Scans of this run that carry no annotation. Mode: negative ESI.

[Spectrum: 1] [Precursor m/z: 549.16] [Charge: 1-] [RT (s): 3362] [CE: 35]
531.27,168 | 530.47,52 | 505.28,218 | 504.26,418 | 503.33,1000 | 487.77,57 | 486.51,254 | 485.37,112 | 460.38,70 | 442.55,104 |
437.25,61 | 406.92,54 | 371.57,78 | 349.22,40

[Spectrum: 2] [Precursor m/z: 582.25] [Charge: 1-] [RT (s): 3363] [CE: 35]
463.27,312 | 462.30,1000 | 437.40,24 | 436.35,83 | 343.28,33 | 342.25,124

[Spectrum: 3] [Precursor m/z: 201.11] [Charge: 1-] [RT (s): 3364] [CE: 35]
183.05,628 | 139.12,1000

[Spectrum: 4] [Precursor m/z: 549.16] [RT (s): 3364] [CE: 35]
532.19,73 | 513.45,124 | 505.24,277 | 504.34,592 | 503.28,1000 | 487.48,179 | 486.47,688 | 476.59,59 | 442.06,79 | 369.52,89 |
368.89,63 | 367.50,104 | 293.06,59 | 246.27,51

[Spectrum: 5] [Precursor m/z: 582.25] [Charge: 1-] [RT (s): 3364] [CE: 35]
464.28,359 | 463.29,1000 | 462.32,336 | 438.33,28 | 437.38,98 | 436.36,40 | 343.32,77 | 342.19,76

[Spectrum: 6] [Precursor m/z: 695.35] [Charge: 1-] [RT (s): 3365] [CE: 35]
678.36,36 | 652.56,28 | 633.68,38 | 606.26,40 | 600.30,25 | 485.32,45 | 472.50,608 | 471.37,1000 | 453.44,26 | 410.33,67 |
409.54,49 | 391.51,39 | 375.44,49 | 373.49,40

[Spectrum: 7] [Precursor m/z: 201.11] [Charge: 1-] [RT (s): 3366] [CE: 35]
183.06,625 | 139.01,1000

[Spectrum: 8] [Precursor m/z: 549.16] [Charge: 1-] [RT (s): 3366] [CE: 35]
531.32,180 | 527.75,50 | 505.41,188 | 504.43,678 | 503.21,1000 | 497.67,70 | 489.70,60 | 487.49,117 | 486.38,882 | 485.05,61 |
476.38,73 | 460.69,70 | 459.49,53 | 442.21,231

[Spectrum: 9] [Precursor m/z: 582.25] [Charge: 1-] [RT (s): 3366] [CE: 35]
464.39,310 | 463.30,1000 | 462.35,343 | 438.31,23 | 437.33,67 | 436.40,31 | 343.20,98 | 342.17,53

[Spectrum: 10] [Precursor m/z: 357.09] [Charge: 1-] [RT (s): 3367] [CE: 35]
341.19,26 | 339.23,556 | 338.33,41 | 321.04,27 | 313.17,138 | 311.17,265 | 297.30,20 | 295.15,85 | 195.08,277 | 177.04,55 |
162.23,20 | 160.96,1000 | 132.98,46

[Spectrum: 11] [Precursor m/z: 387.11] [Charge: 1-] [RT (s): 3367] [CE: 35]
369.86,45 | 369.21,362 | 368.19,91 | 360.52,75 | 359.17,35 | 351.52,38 | 343.27,109 | 342.21,50 | 341.16,1000 | 330.09,35 |
291.24,43 | 262.73,36 | 187.19,39 | 179.01,66

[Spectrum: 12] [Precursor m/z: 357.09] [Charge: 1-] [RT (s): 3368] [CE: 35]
339.21,629 | 321.13,21 | 313.17,105 | 311.20,194 | 295.08,64 | 267.22,22 | 261.08,30 | 195.10,314 | 179.09,22 | 177.00,80 |
160.97,1000 | 133.05,51

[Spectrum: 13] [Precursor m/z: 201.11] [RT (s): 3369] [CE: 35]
183.04,630 | 139.10,1000

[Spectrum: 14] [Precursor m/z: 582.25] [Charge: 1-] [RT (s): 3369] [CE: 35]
464.30,333 | 463.31,1000 | 462.38,332 | 438.36,36 | 437.24,74 | 436.27,32 | 344.29,32 | 343.18,66 | 342.19,61

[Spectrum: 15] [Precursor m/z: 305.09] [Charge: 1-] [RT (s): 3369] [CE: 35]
287.24,1000 | 286.30,302 | 275.09,101 | 269.28,103 | 261.07,158 | 245.33,80 | 243.25,89 | 214.97,183 | 178.99,90 | 161.04,153 |
142.98,334 | 126.93,107 | 125.00,162 | 112.98,92

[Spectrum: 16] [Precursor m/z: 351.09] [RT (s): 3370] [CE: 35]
333.22,130 | 323.25,72 | 307.35,49 | 305.05,1000 | 287.01,20 | 275.01,24 | 271.35,44 | 172.89,47

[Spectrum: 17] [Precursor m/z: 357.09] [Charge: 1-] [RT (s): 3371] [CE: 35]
339.14,561 | 313.20,165 | 311.10,186 | 295.11,115 | 267.08,37 | 261.05,22 | 195.06,341 | 177.03,50 | 160.97,1000 | 132.97,68

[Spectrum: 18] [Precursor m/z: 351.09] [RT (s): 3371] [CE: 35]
333.12,95 | 323.16,62 | 307.04,81 | 305.12,1000 | 275.25,45 | 271.17,21 | 196.01,27 | 173.03,60 | 125.01,21 | 112.91,21

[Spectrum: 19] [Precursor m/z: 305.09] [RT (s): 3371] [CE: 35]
287.25,1000 | 286.42,502 | 277.27,102 | 269.13,102 | 245.11,73 | 243.22,160 | 227.16,103 | 215.02,131 | 178.99,90 | 160.91,185 |
143.00,347 | 127.02,93 | 124.99,140 | 113.03,79

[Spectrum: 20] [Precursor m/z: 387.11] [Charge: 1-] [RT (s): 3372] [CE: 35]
370.37,66 | 369.20,372 | 368.15,60 | 359.13,55 | 351.23,133 | 343.12,136 | 341.23,1000 | 340.63,300 | 327.02,48 | 322.85,100 |
313.21,54 | 291.00,48 | 273.20,64 | 243.06,47

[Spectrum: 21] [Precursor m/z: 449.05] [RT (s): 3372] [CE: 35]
430.89,21 | 300.12,42 | 299.10,1000

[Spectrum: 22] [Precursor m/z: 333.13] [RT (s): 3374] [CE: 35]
315.21,23 | 287.03,84 | 227.09,1000 | 212.16,20

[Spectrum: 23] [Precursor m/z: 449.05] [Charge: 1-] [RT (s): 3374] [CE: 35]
431.11,32 | 403.07,24 | 299.96,45 | 299.03,1000

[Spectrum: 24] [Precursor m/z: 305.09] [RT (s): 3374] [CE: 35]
287.15,1000 | 286.31,486 | 277.12,125 | 274.89,140 | 269.20,136 | 261.15,189 | 258.97,142 | 243.27,109 | 227.18,120 | 215.07,112 |
161.07,165 | 143.00,457 | 125.03,210 | 112.94,359

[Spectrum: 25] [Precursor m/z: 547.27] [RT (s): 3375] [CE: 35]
529.37,39 | 503.36,1000 | 487.41,33 | 485.30,958 | 475.44,133 | 459.36,157 | 443.22,28 | 441.39,221 | 381.36,21

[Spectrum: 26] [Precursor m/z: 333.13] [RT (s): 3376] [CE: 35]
315.26,38 | 287.10,87 | 227.07,1000 | 212.21,23

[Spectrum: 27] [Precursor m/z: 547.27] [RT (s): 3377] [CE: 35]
529.26,31 | 503.35,1000 | 485.38,849 | 475.38,148 | 459.37,114 | 443.29,80 | 441.54,175 | 440.93,44

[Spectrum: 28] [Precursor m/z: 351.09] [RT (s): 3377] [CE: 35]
333.17,60 | 323.23,69 | 307.12,61 | 305.07,1000 | 289.10,24 | 287.14,22 | 179.08,22 | 172.99,66 | 142.78,40

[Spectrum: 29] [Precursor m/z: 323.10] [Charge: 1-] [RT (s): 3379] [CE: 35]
305.17,475 | 293.17,85 | 277.13,114 | 235.09,112 | 232.99,823 | 221.07,131 | 203.05,172 | 178.96,183 | 161.01,1000 | 142.88,279 |
124.94,112 | 118.84,106 | 112.92,332 | 100.86,175

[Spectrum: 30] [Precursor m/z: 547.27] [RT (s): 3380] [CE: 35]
529.25,30 | 503.36,1000 | 487.49,45 | 485.36,692 | 475.39,122 | 459.39,120 | 451.44,23 | 443.30,80 | 441.45,267 | 313.29,21

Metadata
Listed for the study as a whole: food metagenome, blank sample
MS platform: LTQ-FT (Thermo Fisher Scientific)
Sample: organism: food metagenome; food: Honey
Data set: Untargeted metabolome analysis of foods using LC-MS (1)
